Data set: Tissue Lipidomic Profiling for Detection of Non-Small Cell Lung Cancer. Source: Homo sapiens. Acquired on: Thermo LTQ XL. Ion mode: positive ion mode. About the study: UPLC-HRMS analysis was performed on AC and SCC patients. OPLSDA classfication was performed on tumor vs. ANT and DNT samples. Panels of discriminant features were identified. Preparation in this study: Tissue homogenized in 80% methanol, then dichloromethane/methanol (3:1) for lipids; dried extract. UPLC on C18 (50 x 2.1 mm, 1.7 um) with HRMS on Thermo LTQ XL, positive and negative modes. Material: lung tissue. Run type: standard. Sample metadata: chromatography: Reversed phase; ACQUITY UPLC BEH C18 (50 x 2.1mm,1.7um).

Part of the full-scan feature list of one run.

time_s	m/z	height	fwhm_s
637	621.5622	2.8e5	117
637	186.1853	1.3e5	144
637	121.1270	1.1e5	14
637	320.2880	8.6e4	12
637	445.4013	7.8e4	8
638	571.1430	1.1e5	20
638	382.3313	1.1e5	34
638	328.2846	1.1e5	65
638	137.0250	1.0e5	12
638	449.0579	9.3e4	22
639	624.2364	1.1e5	26
639	659.4091	1.1e5	19
639	443.0352	8.4e4	11
640	242.2841	1.3e5	108
640	223.1693	9.3e4	6
640	123.0919	9.2e4	20
640	606.3676	8.0e4	7
640	177.1274	8.0e4	11
642	421.0532	1.6e5	72
642	750.5615	1.2e5	39
642	788.6320	9.5e4	13
643	628.3745	2.4e5	134
643	142.0500	1.4e5	9
643	173.0793	1.3e5	16
643	214.1801	1.0e5	11
643	153.0910	9.2e4	9
643	279.2723	9.1e4	14
644	598.5770	2.5e5	121
644	500.3923	2.3e5	174
644	441.2977	1.1e5	24
644	130.0864	1.0e5	51
645	1028.5547	1.4e5	46
645	723.5315	1.3e5	13
645	523.6012	1.3e5	22
645	365.0817	1.2e5	13
645	695.4993	1.1e5	19
645	710.6488	9.9e4	45
645	291.2723	9.6e4	12
645	155.0703	8.4e4	9
645	133.0973	7.5e4	9
646	593.1247	1.3e5	101
646	313.1987	1.0e5	27
646	379.3013	8.3e4	11
647	146.0924	1.4e5	131
647	459.6276	1.1e5	19
647	351.2700	9.4e4	8
647	183.1016	8.2e4	9
647	370.4319	7.3e4	11
649	591.5825	2.2e5	14
649	613.5642	1.6e5	12
649	127.0868	1.3e5	52
649	153.1023	1.2e5	24
649	435.3277	1.1e5	64
649	162.1026	9.6e4	8
649	429.3402	9.4e4	9
649	231.2512	8.8e4	13
649	500.3011	8.4e4	7
650	256.2270	9.5e4	8
650	294.2426	8.2e4	16
651	141.1638	1.7e5	343
651	121.1266	1.0e5	11
651	313.2140	9.2e4	22
651	292.1277	8.7e4	14
651	184.9855	8.7e4	22
652	592.5858	1.4e5	11
652	259.0393	1.2e5	58
652	361.3657	1.1e5	29
652	236.1676	1.1e5	18
652	304.0244	1.0e5	45
652	352.2334	7.8e4	7
652	409.3118	7.2e4	13
653	151.0866	1.4e5	226
653	110.0604	1.2e5	49
653	164.0819	1.1e5	39
653	117.0661	1.1e5	15
653	571.1431	1.0e5	12
653	183.0918	9.9e4	33
653	175.0978	7.5e4	11
655	360.1328	9.7e4	11
655	156.1384	9.5e4	8
655	327.2015	8.7e4	18
655	312.3260	8.2e4	8
655	223.1693	8.1e4	8
656	379.3012	1.2e5	34
656	172.1696	1.2e5	39
656	151.0352	1.2e5	24
656	213.1597	1.1e5	16
656	266.0133	1.1e5	33
656	414.4305	8.9e4	22
656	270.2792	7.5e4	13
657	767.6566	1.3e5	49
658	658.4113	1.6e5	138
658	506.4248	1.5e5	89
658	750.5611	1.1e5	12
658	227.2116	1.0e5	14
658	123.0807	7.9e4	8
659	296.0240	1.0e5	32
659	295.2269	8.2e4	9
660	495.3318	1.4e5	221
660	433.2415	1.2e5	20
660	253.0497	1.1e5	22
660	350.2302	9.6e4	20
662	206.0457	2.7e5	346
662	636.9002	1.7e5	51
662	797.6332	1.2e5	12
662	150.0914	1.2e5	25
662	209.0964	1.2e5	48
662	466.2931	1.1e5	27
662	142.0499	1.1e5	38
662	128.0707	1.1e5	9
662	449.1180	1.0e5	18
662	651.5673	1.0e5	25
662	153.0658	8.2e4	11
663	322.2952	1.3e5	59
663	251.2005	1.3e5	182
663	283.2825	1.2e5	59
663	322.3187	1.1e5	32
663	570.4579	1.1e5	35
663	119.0857	1.1e5	11
663	322.0776	1.1e5	11
663	116.0821	1.0e5	44
663	123.1267	8.9e4	14
663	181.0647	8.2e4	13
664	785.2323	2.5e5	13
664	299.0617	2.5e5	12
664	341.1087	2.0e5	12
664	773.2376	1.5e5	8
664	142.1227	1.4e5	277
664	331.3401	1.3e5	229
664	173.0808	1.3e5	39
664	123.0919	1.1e5	21
664	360.1328	1.1e5	21
664	359.0281	1.0e5	9
664	272.2583	9.6e4	19
664	186.1488	9.5e4	16
664	153.1022	9.1e4	13
664	658.9127	9.0e4	8
664	212.1644	8.5e4	15
664	459.3553	8.2e4	11
665	799.2475	2.9e5	13
665	150.1026	1.5e5	41
665	458.2804	1.1e5	25
665	200.1645	1.1e5	44
665	189.5527	1.1e5	9
665	320.2876	1.0e5	11
665	154.0049	9.9e4	27
666	772.2368	1.8e5	14
666	371.3155	1.2e5	74
666	328.2846	1.1e5	44
666	111.0920	1.1e5	14
667	149.0710	1.2e5	77
667	828.6189	1.1e5	13
667	153.0910	1.1e5	15
667	169.0971	8.7e4	12
667	149.0597	8.5e4	7
669	121.0399	2.3e5	358
669	125.1075	1.8e5	27
669	389.1231	1.2e5	20
669	517.3115	1.1e5	45
669	146.0811	1.0e5	26
669	319.2439	9.5e4	9
669	250.0797	9.1e4	22
669	720.6326	7.9e4	13
670	124.0759	1.4e5	248
670	548.8479	1.3e5	36
670	144.1747	1.2e5	61
670	207.0725	1.2e5	71
671	144.0655	1.1e5	33
672	129.1024	1.3e5	115
672	449.0579	1.1e5	11
672	145.9855	1.0e5	47
673	259.1345	1.3e5	20
673	167.0815	9.9e4	21
673	815.6554	9.4e4	5
673	109.0764	9.4e4	8
675	771.6165	1.1e5	16
675	313.1986	1.0e5	39
675	156.1384	9.6e4	7
675	363.3296	9.4e4	7
675	680.4248	8.7e4	9
675	183.0917	8.1e4	9
676	197.0371	1.1e5	9
676	291.2722	1.1e5	27
676	110.0717	1.0e5	69
676	152.1070	7.6e4	12
677	146.0924	1.0e5	27
677	166.0863	8.8e4	7
677	295.2269	8.5e4	16
677	153.0659	8.4e4	7
678	149.0710	1.1e5	29
678	294.2427	1.0e5	6
678	272.2583	9.8e4	18
678	334.1279	7.8e4	8
679	173.0810	1.3e5	26
679	425.0611	1.2e5	16
679	167.1067	1.2e5	166
679	612.1831	8.9e4	16
679	710.6479	8.7e4	9
679	503.2955	8.4e4	9
680	406.3517	2.4e5	7
